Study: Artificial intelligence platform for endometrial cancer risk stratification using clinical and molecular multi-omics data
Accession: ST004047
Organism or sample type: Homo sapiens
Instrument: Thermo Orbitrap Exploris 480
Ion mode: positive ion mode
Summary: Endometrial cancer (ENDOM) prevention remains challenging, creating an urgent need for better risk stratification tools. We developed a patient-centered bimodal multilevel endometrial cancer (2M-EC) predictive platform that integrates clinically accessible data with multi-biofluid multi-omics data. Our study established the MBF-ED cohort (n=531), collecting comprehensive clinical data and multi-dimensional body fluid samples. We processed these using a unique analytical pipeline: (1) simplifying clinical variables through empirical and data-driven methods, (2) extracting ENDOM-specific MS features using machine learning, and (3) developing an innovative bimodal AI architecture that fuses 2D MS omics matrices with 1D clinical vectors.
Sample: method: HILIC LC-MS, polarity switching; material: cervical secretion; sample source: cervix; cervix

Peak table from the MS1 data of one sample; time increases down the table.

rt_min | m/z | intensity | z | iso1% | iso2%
0.66 | 216.196 | 3.7e6 | - | - | -
0.66 | 130.065 | 2.9e6 | - | - | -
0.66 | 374.215 | 2.8e6 | - | - | -
0.66 | 276.181 | 2.7e6 | - | - | -
0.66 | 583.442 | 2.6e6 | - | - | -
0.66 | 464.385 | 2.0e6 | - | - | -
0.66 | 274.217 | 2.0e6 | - | - | -
0.66 | 247.206 | 1.9e6 | - | - | -
0.66 | 639.495 | 1.7e6 | - | - | -
0.66 | 503.346 | 1.3e6 | - | - | -
0.66 | 518.311 | 1.3e6 | - | - | -
0.66 | 257.190 | 1.2e6 | - | - | -
0.66 | 140.107 | 8.7e5 | - | - | -
0.67 | 350.230 | 4.4e6 | - | - | -
0.67 | 481.363 | 4.1e6 | 1 | 33 | -
0.67 | 281.196 | 4.0e6 | - | - | -
0.67 | 239.149 | 3.7e6 | - | - | -
0.67 | 469.364 | 3.5e6 | - | - | -
0.67 | 448.233 | 2.9e6 | - | - | -
0.67 | 354.240 | 2.7e6 | - | - | -
0.67 | 341.244 | 2.1e6 | - | - | -
0.67 | 195.088 | 2.1e6 | - | - | -
0.67 | 324.217 | 1.9e6 | - | - | -
0.67 | 459.280 | 1.8e6 | - | - | -
0.67 | 491.346 | 1.4e6 | - | - | -
0.67 | 655.493 | 1.2e6 | - | - | -
0.67 | 373.306 | 1.2e6 | - | - | -
0.67 | 289.180 | 1.2e6 | - | - | -
0.69 | 102.055 | 4.2e6 | - | - | -
0.69 | 294.191 | 4.1e6 | - | - | -
0.69 | 281.150 | 3.5e6 | - | - | -
0.69 | 493.400 | 2.3e6 | - | - | -
0.69 | 497.358 | 1.9e6 | - | - | -
0.69 | 639.340 | 1.1e6 | - | - | -
0.70 | 86.097 | 4.4e6 | - | - | -
0.70 | 251.139 | 3.9e6 | - | - | -
0.70 | 558.421 | 3.4e6 | - | - | -
0.70 | 657.505 | 3.2e6 | - | - | -
0.70 | 218.139 | 3.1e6 | - | - | -
0.70 | 98.984 | 3.1e6 | - | - | -
0.70 | 519.378 | 2.5e6 | - | - | -
0.70 | 352.224 | 2.4e6 | - | - | -
0.70 | 173.071 | 2.3e6 | - | - | -
0.70 | 481.399 | 1.9e6 | - | - | -
0.70 | 292.212 | 1.9e6 | - | - | -
0.70 | 311.269 | 1.8e6 | - | - | -
0.70 | 158.117 | 1.8e6 | - | - | -
0.70 | 479.385 | 1.7e6 | - | - | -
0.70 | 636.412 | 1.7e6 | - | - | -
0.71 | 578.368 | 4.3e6 | 1 | 34 | -
0.71 | 325.222 | 3.1e6 | - | - | -
0.71 | 507.378 | 3.0e6 | - | - | -
0.71 | 283.175 | 2.8e6 | - | - | -
0.71 | 151.075 | 2.0e6 | - | - | -
0.71 | 587.478 | 1.9e6 | - | - | -
0.71 | 146.060 | 1.5e6 | - | - | -
0.72 | 505.361 | 3.7e6 | - | - | -
0.72 | 495.379 | 3.2e6 | - | - | -
0.72 | 308.295 | 1.3e6 | - | - | -
0.73 | 453.369 | 4.1e6 | - | - | -
0.73 | 72.081 | 3.4e6 | - | - | -
0.73 | 122.071 | 3.2e6 | - | - | -
0.73 | 547.336 | 1.8e6 | - | - | -
0.73 | 493.363 | 1.5e6 | - | - | -
0.74 | 603.534 | 4.3e6 | - | - | -
0.74 | 420.368 | 3.4e6 | - | - | -
0.74 | 451.353 | 1.9e6 | - | - | -
0.75 | 208.170 | 4.1e6 | - | - | -
0.75 | 469.364 | 3.6e6 | - | - | -
0.75 | 273.185 | 3.1e6 | - | - | -
0.75 | 460.353 | 2.5e6 | - | - | -
0.75 | 521.356 | 2.5e6 | - | - | -
0.75 | 525.390 | 2.3e6 | - | - | -
0.76 | 480.380 | 4.5e6 | - | - | -
0.76 | 646.471 | 3.8e6 | - | - | -
0.76 | 74.060 | 3.6e6 | - | - | -
0.76 | 690.496 | 3.1e6 | - | - | -
0.76 | 366.203 | 1.6e6 | - | - | -
0.77 | 718.574 | 3.9e6 | - | - | -
0.77 | 824.652 | 3.7e6 | - | - | -
0.77 | 625.519 | 2.8e6 | - | - | -
0.77 | 192.160 | 2.6e6 | - | - | -
0.77 | 712.509 | 2.6e6 | - | - | -
0.77 | 727.025 | 1.9e6 | - | - | -
0.79 | 492.426 | 4.5e6 | - | - | -
0.80 | 201.160 | 1.3e6 | - | - | -
0.81 | 576.376 | 1.9e6 | - | - | -
0.81 | 677.451 | 1.4e6 | - | - | -
0.81 | 288.189 | 1.2e6 | - | - | -
0.82 | 598.391 | 1.3e6 | - | - | -
0.82 | 377.263 | 6.9e5 | - | - | -
0.82 | 272.295 | 6.8e5 | - | - | -
0.82 | 418.259 | 5.2e5 | - | - | -
0.82 | 233.137 | 5.2e5 | - | - | -
0.83 | 143.081 | 1.8e6 | - | - | -
0.83 | 336.251 | 8.0e5 | - | - | -
0.83 | 758.499 | 5.6e5 | - | - | -
0.83 | 245.227 | 4.6e5 | - | - | -
0.83 | 600.469 | 3.7e5 | - | - | -
0.84 | 198.087 | 2.7e6 | - | - | -
0.84 | 317.209 | 8.3e5 | - | - | -
0.84 | 620.403 | 7.0e5 | - | - | -
0.84 | 114.066 | 5.3e5 | - | - | -
0.84 | 382.467 | 4.6e5 | - | - | -
0.84 | 88.076 | 4.3e5 | - | - | -
0.84 | 338.342 | 4.2e5 | - | - | -
0.84 | 179.143 | 3.4e5 | - | - | -
0.84 | 203.139 | 3.3e5 | - | - | -
0.85 | 89.060 | 3.0e6 | - | - | -
0.85 | 712.006 | 2.3e6 | - | - | -
0.85 | 209.165 | 1.8e6 | 1 | 19 | -
0.85 | 233.079 | 1.1e6 | - | - | -
0.85 | 154.123 | 5.4e5 | - | - | -
0.85 | 286.310 | 5.3e5 | - | - | -
0.85 | 174.079 | 5.3e5 | - | - | -
0.85 | 310.201 | 5.3e5 | - | - | -
0.86 | 261.131 | 3.2e6 | 1 | 13 | -
0.86 | 249.158 | 2.5e6 | 1 | 12 | -
0.86 | 415.211 | 1.5e6 | 1 | 35 | -
0.86 | 749.038 | 1.2e6 | - | - | -
0.86 | 242.284 | 1.2e6 | - | - | -
0.86 | 757.999 | 7.7e5 | - | - | -
0.86 | 325.248 | 4.1e5 | - | - | -
0.87 | 244.264 | 1.7e6 | - | - | -
0.87 | 416.401 | 7.9e5 | - | - | -
0.87 | 99.055 | 7.0e5 | - | - | -
0.87 | 485.377 | 6.3e5 | - | - | -
0.87 | 113.046 | 6.3e5 | - | - | -
0.87 | 474.327 | 4.6e5 | - | - | -
0.87 | 146.117 | 3.9e5 | - | - | -
0.87 | 88.051 | 3.5e5 | - | - | -
0.87 | 247.165 | 3.3e5 | - | - | -
0.87 | 393.151 | 3.3e5 | - | - | -
0.87 | 519.358 | 3.2e5 | - | - | -
0.87 | 400.271 | 3.1e5 | - | - | -
0.89 | 490.459 | 2.4e6 | 1 | 39 | -
0.89 | 151.096 | 2.0e6 | - | - | -
0.89 | 191.081 | 7.6e5 | - | - | -
0.89 | 146.060 | 6.4e5 | - | - | -
0.89 | 112.896 | 6.0e5 | - | - | -
0.89 | 782.515 | 4.7e5 | - | - | -
0.89 | 217.155 | 4.4e5 | - | - | -
0.89 | 335.200 | 4.4e5 | - | - | -
0.89 | 137.071 | 4.2e5 | - | - | -
0.89 | 256.176 | 3.6e5 | - | - | -
0.89 | 279.094 | 3.5e5 | - | - | -
0.89 | 513.388 | 3.5e5 | - | - | -
0.89 | 380.425 | 3.3e5 | - | - | -
0.90 | 733.518 | 3.7e6 | 2 | 71 | -
0.90 | 245.734 | 9.6e5 | - | - | -
0.90 | 124.112 | 5.2e5 | - | - | -
0.90 | 373.252 | 4.5e5 | - | - | -
0.90 | 318.173 | 4.1e5 | - | - | -
0.90 | 189.052 | 3.9e5 | - | - | -
0.90 | 112.051 | 3.7e5 | - | - | -
0.90 | 136.940 | 3.5e5 | - | - | -
0.90 | 219.175 | 3.3e5 | - | - | -
0.91 | 81.045 | 2.4e6 | - | - | -
0.91 | 177.112 | 1.1e6 | - | - | -
0.91 | 468.367 | 1.0e6 | - | - | -
0.91 | 173.071 | 9.8e5 | - | - | -
0.91 | 328.233 | 8.7e5 | - | - | -
0.91 | 491.330 | 7.1e5 | - | - | -
0.91 | 482.395 | 6.3e5 | - | - | -
0.91 | 355.266 | 5.4e5 | - | - | -
0.91 | 780.012 | 5.3e5 | 2 | 92 | -
0.91 | 340.259 | 4.8e5 | - | - | -
0.91 | 327.264 | 4.5e5 | - | - | -
0.91 | 209.117 | 3.9e5 | - | - | -
0.92 | 133.086 | 2.2e6 | - | - | -
0.92 | 277.105 | 1.6e6 | - | - | -
0.92 | 208.170 | 1.6e6 | - | - | -
0.92 | 370.277 | 1.3e6 | - | - | -
0.92 | 577.518 | 1.3e6 | 1 | 40 | -
0.92 | 457.345 | 9.6e5 | - | - | -
0.92 | 268.300 | 9.3e5 | - | - | -
0.92 | 519.042 | 9.2e5 | 3 | 61 | -
0.92 | 284.207 | 8.5e5 | - | - | -
0.92 | 326.288 | 7.6e5 | - | - | -
0.92 | 441.314 | 5.7e5 | - | - | -
0.92 | 543.366 | 5.4e5 | - | - | -
0.92 | 357.355 | 4.8e5 | - | - | -
0.92 | 242.248 | 4.4e5 | - | - | -
0.92 | 471.361 | 4.1e5 | - | - | -
0.92 | 470.348 | 3.4e5 | - | - | -
0.93 | 185.128 | 4.0e6 | 1 | 9 | -
0.93 | 396.420 | 3.3e6 | 1 | 35 | -
0.93 | 173.078 | 2.8e6 | - | - | -
0.93 | 240.269 | 1.6e6 | - | - | -
0.93 | 298.256 | 1.2e6 | 1 | 31 | -
0.93 | 258.280 | 1.0e6 | - | - | -
0.93 | 326.378 | 9.4e5 | - | - | -
0.93 | 327.235 | 7.9e5 | - | - | -
0.93 | 587.392 | 6.6e5 | - | - | -
0.93 | 293.211 | 6.3e5 | - | - | -
0.93 | 549.415 | 6.3e5 | 2 | 66 | -
0.93 | 240.181 | 6.0e5 | - | - | -
0.93 | 189.123 | 5.7e5 | - | - | -
0.93 | 227.212 | 5.3e5 | - | - | -
0.93 | 527.403 | 4.1e5 | - | - | -
0.93 | 283.244 | 3.8e5 | - | - | -
0.93 | 535.399 | 3.6e5 | - | - | -
0.94 | 755.531 | 2.7e6 | 2 | 88 | -
0.94 | 214.253 | 2.2e6 | 1 | 15 | -
0.94 | 571.429 | 1.5e6 | 2 | 69 | -
0.94 | 158.060 | 1.0e6 | - | - | -
0.94 | 432.297 | 9.9e5 | - | - | -
0.94 | 443.330 | 7.6e5 | - | - | -
0.94 | 391.197 | 6.5e5 | - | - | -
0.94 | 125.107 | 5.4e5 | - | - | -
0.94 | 652.408 | 5.3e5 | - | - | -
0.94 | 219.134 | 4.8e5 | - | - | -
0.94 | 245.059 | 4.2e5 | - | - | -
0.95 | 533.718 | 2.0e6 | 3 | 92 | -
0.95 | 372.260 | 6.2e5 | - | - | -
0.95 | 422.286 | 4.7e5 | - | - | -
0.95 | 476.301 | 4.0e5 | - | - | -
0.95 | 132.044 | 3.3e5 | - | - | -
0.96 | 275.049 | 2.3e6 | - | - | -
0.96 | 593.442 | 2.1e6 | 2 | 75 | -
0.96 | 305.157 | 2.0e6 | - | - | -
0.96 | 300.202 | 1.6e6 | - | - | -
0.96 | 349.183 | 1.2e6 | - | - | -
0.96 | 126.091 | 1.2e6 | - | - | -
0.96 | 469.346 | 1.2e6 | - | - | -
0.96 | 87.044 | 9.4e5 | - | - | -
0.96 | 557.414 | 8.3e5 | 2 | 55 | -
0.96 | 631.418 | 7.4e5 | - | - | -
0.96 | 207.110 | 5.8e5 | - | - | -
0.96 | 310.310 | 4.3e5 | - | - | -
0.96 | 304.187 | 4.2e5 | - | - | -
0.97 | 83.061 | 4.1e6 | - | - | -
0.97 | 218.212 | 3.4e6 | - | - | -
0.97 | 316.321 | 2.7e6 | 1 | 21 | -
0.97 | 637.969 | 2.5e6 | 2 | 52 | -
0.97 | 398.435 | 2.2e6 | - | - | -
0.97 | 601.439 | 1.4e6 | - | - | -
0.97 | 579.427 | 1.2e6 | 2 | 90 | -
0.97 | 172.133 | 7.4e5 | - | - | -
0.98 | 615.456 | 3.3e6 | 2 | 70 | -
0.98 | 256.264 | 3.0e6 | - | - | -
0.98 | 777.542 | 2.2e6 | 2 | 102 | -
0.98 | 97.040 | 1.6e6 | - | - | -
0.98 | 321.131 | 1.6e6 | - | - | -
0.98 | 238.090 | 1.4e6 | - | - | -
0.98 | 360.362 | 1.2e6 | - | - | -
0.98 | 110.071 | 9.8e5 | - | - | -
0.98 | 319.303 | 6.4e5 | - | - | -
1.00 | 298.097 | 4.5e6 | - | - | -
1.00 | 136.062 | 2.9e6 | - | - | -
1.00 | 548.727 | 2.0e6 | 3 | 73 | -
1.00 | 145.076 | 1.3e6 | - | - | -
1.01 | 813.572 | 3.9e6 | 2 | 104 | -
1.01 | 637.468 | 3.9e6 | 1 | 34 | -
1.01 | 344.228 | 3.4e6 | - | - | -
1.01 | 659.480 | 3.3e6 | 2 | 87 | -
1.01 | 401.283 | 3.0e6 | - | - | -
1.01 | 623.953 | 1.9e6 | - | - | -
1.01 | 252.269 | 1.3e6 | - | - | -
1.05 | 318.301 | 3.2e6 | - | - | -
1.06 | 76.074 | 2.5e6 | - | - | -
1.06 | 76.326 | 2.0e6 | - | - | -
1.07 | 134.097 | 4.4e6 | - | - | -
1.07 | 563.068 | 3.0e6 | - | - | -
1.09 | 214.253 | 3.7e6 | - | - | -
1.09 | 247.246 | 3.1e6 | - | - | -
1.11 | 92.057 | 3.3e6 | - | - | -
1.11 | 645.566 | 3.2e6 | - | - | -
1.12 | 134.094 | 2.7e6 | - | - | -
1.14 | 704.008 | 3.2e6 | - | - | -
1.14 | 138.091 | 2.2e6 | - | - | -
1.15 | 290.285 | 2.5e6 | - | - | -
1.15 | 577.743 | 2.2e6 | 3 | 95 | -
1.15 | 857.598 | 2.0e6 | - | - | -
1.16 | 401.283 | 3.3e6 | - | - | -
1.16 | 681.996 | 2.5e6 | - | - | -
1.16 | 228.179 | 2.1e6 | - | - | -
1.16 | 318.301 | 1.7e6 | - | - | -
1.16 | 578.413 | 1.2e6 | - | - | -
1.17 | 317.288 | 8.9e5 | - | - | -
1.17 | 145.097 | 7.7e5 | - | - | -
1.17 | 300.202 | 7.2e5 | - | - | -
1.17 | 89.060 | 7.2e5 | - | - | -
1.17 | 210.185 | 7.2e5 | - | - | -
1.17 | 219.215 | 6.6e5 | - | - | -
1.18 | 703.507 | 3.7e6 | - | - | -
1.18 | 276.269 | 3.2e6 | 1 | 23 | -
1.18 | 667.980 | 1.5e6 | - | - | -
1.18 | 242.284 | 1.4e6 | - | - | -
1.18 | 372.293 | 1.2e6 | - | - | -
1.18 | 294.243 | 1.1e6 | - | - | -
1.18 | 195.123 | 9.8e5 | - | - | -
1.19 | 284.332 | 3.8e6 | - | - | -
1.19 | 344.228 | 3.7e6 | - | - | -
1.19 | 188.092 | 3.2e6 | - | - | -
1.19 | 81.045 | 2.6e6 | - | - | -
1.19 | 759.572 | 1.9e6 | - | - | -
1.19 | 244.264 | 1.8e6 | - | - | -
1.19 | 296.259 | 1.3e6 | - | - | -
1.19 | 272.259 | 1.3e6 | - | - | -
1.19 | 156.102 | 1.1e6 | - | - | -
1.19 | 349.183 | 9.9e5 | - | - | -
1.19 | 170.092 | 9.3e5 | - | - | -
1.19 | 181.986 | 8.7e5 | - | - | -
1.19 | 328.204 | 7.2e5 | - | - | -
1.19 | 128.107 | 4.7e5 | - | - | -
1.20 | 316.285 | 3.1e6 | - | - | -
1.20 | 568.735 | 9.1e5 | - | - | -
1.20 | 88.076 | 8.5e5 | - | - | -
1.20 | 206.102 | 7.6e5 | - | - | -
1.20 | 175.087 | 7.6e5 | - | - | -
1.21 | 218.212 | 4.3e6 | - | - | -
1.21 | 761.587 | 9.0e5 | - | - | -
1.21 | 516.301 | 6.7e5 | - | - | -
1.21 | 690.495 | 6.4e5 | - | - | -
1.23 | 116.071 | 1.7e6 | - | - | -
1.23 | 125.071 | 1.1e6 | - | - | -
1.23 | 154.086 | 8.3e5 | - | - | -
1.23 | 90.055 | 6.9e5 | - | - | -
1.23 | 844.085 | 6.8e5 | - | - | -
1.23 | 120.081 | 5.5e5 | - | - | -
1.23 | 415.299 | 4.7e5 | - | - | -
1.23 | 195.111 | 4.0e5 | - | - | -
1.24 | 130.050 | 1.6e6 | - | - | -
1.24 | 593.088 | 8.3e5 | - | - | -
1.24 | 85.076 | 7.9e5 | - | - | -
1.24 | 113.023 | 4.4e5 | - | - | -
1.25 | 154.050 | 1.3e6 | - | - | -
1.25 | 177.087 | 1.2e6 | - | - | -
1.25 | 568.401 | 8.6e5 | - | - | -
1.25 | 158.060 | 6.3e5 | - | - | -
1.25 | 712.508 | 6.1e5 | - | - | -
1.25 | 112.896 | 5.6e5 | - | - | -
1.25 | 114.091 | 5.2e5 | - | - | -
1.26 | 106.086 | 1.5e6 | - | - | -
1.26 | 206.139 | 1.0e6 | - | - | -
1.26 | 173.128 | 1.0e6 | - | - | -
1.26 | 247.094 | 5.6e5 | - | - | -
1.26 | 299.277 | 5.1e5 | - | - | -
1.26 | 422.286 | 4.2e5 | - | - | -
1.26 | 874.666 | 4.0e5 | - | - | -
1.26 | 226.217 | 3.9e5 | - | - | -
1.26 | 112.076 | 3.7e5 | - | - | -
1.26 | 314.178 | 3.5e5 | - | - | -
1.27 | 725.520 | 3.2e6 | 2 | 88 | -
1.27 | 280.212 | 2.5e6 | 1 | 15 | -
1.27 | 144.102 | 1.3e6 | - | - | -
1.27 | 87.055 | 1.3e6 | - | - | -
1.27 | 332.208 | 1.2e6 | - | - | -
1.27 | 288.253 | 1.0e6 | - | - | -
1.27 | 560.327 | 9.1e5 | - | - | -
1.27 | 879.612 | 9.0e5 | 2 | 145 | -
1.27 | 258.279 | 8.3e5 | - | - | -
1.27 | 876.683 | 7.2e5 | - | - | -
1.27 | 145.076 | 6.5e5 | - | - | -
1.27 | 317.056 | 5.8e5 | - | - | -
1.27 | 393.209 | 5.6e5 | - | - | -
1.27 | 215.256 | 5.5e5 | - | - | -
1.27 | 569.069 | 5.2e5 | - | - | -
1.27 | 272.147 | 5.1e5 | - | - | -
1.27 | 872.651 | 4.5e5 | - | - | -
1.27 | 416.285 | 4.4e5 | - | - | -
1.27 | 278.248 | 3.9e5 | - | - | -
1.28 | 429.314 | 2.9e6 | - | - | -
1.28 | 371.227 | 2.8e6 | - | - | -
1.28 | 275.049 | 1.8e6 | - | - | -
1.28 | 592.419 | 1.7e6 | 3 | 131 | -
1.28 | 134.081 | 1.2e6 | - | - | -
1.28 | 129.066 | 9.9e5 | - | - | -
1.28 | 426.358 | 5.7e5 | - | - | -
1.28 | 136.940 | 4.4e5 | - | - | -
1.28 | 74.060 | 3.4e5 | - | - | -
1.29 | 88.039 | 1.0e6 | - | - | -
1.29 | 409.183 | 9.3e5 | - | - | -
1.29 | 416.401 | 5.6e5 | - | - | -
1.29 | 846.635 | 5.4e5 | - | - | -
1.29 | 854.569 | 4.9e5 | - | - | -
1.29 | 586.745 | 4.8e5 | - | - | -
1.29 | 642.417 | 4.6e5 | - | - | -
1.29 | 162.112 | 4.2e5 | - | - | -
1.29 | 550.350 | 3.6e5 | - | - | -
1.30 | 86.060 | 4.2e6 | - | - | -
1.30 | 711.505 | 1.4e6 | 2 | 77 | -
1.30 | 291.273 | 8.6e5 | - | - | -
1.30 | 627.534 | 8.2e5 | - | - | -
1.30 | 593.422 | 7.1e5 | - | - | -
1.30 | 510.338 | 6.4e5 | - | - | -
1.30 | 481.262 | 5.1e5 | - | - | -
1.30 | 478.312 | 4.3e5 | - | - | -
1.31 | 372.231 | 5.7e5 | - | - | -
1.31 | 880.615 | 5.6e5 | - | - | -
1.31 | 158.081 | 5.3e5 | - | - | -
1.31 | 248.238 | 5.3e5 | - | - | -
1.31 | 147.055 | 5.2e5 | - | - | -
1.31 | 174.113 | 4.5e5 | - | - | -
1.33 | 250.094 | 9.1e5 | - | - | -
1.33 | 250.165 | 6.5e5 | - | - | -
1.33 | 118.086 | 4.2e5 | - | - | -
1.34 | 70.029 | 5.2e5 | - | - | -
1.34 | 169.097 | 3.5e5 | - | - | -
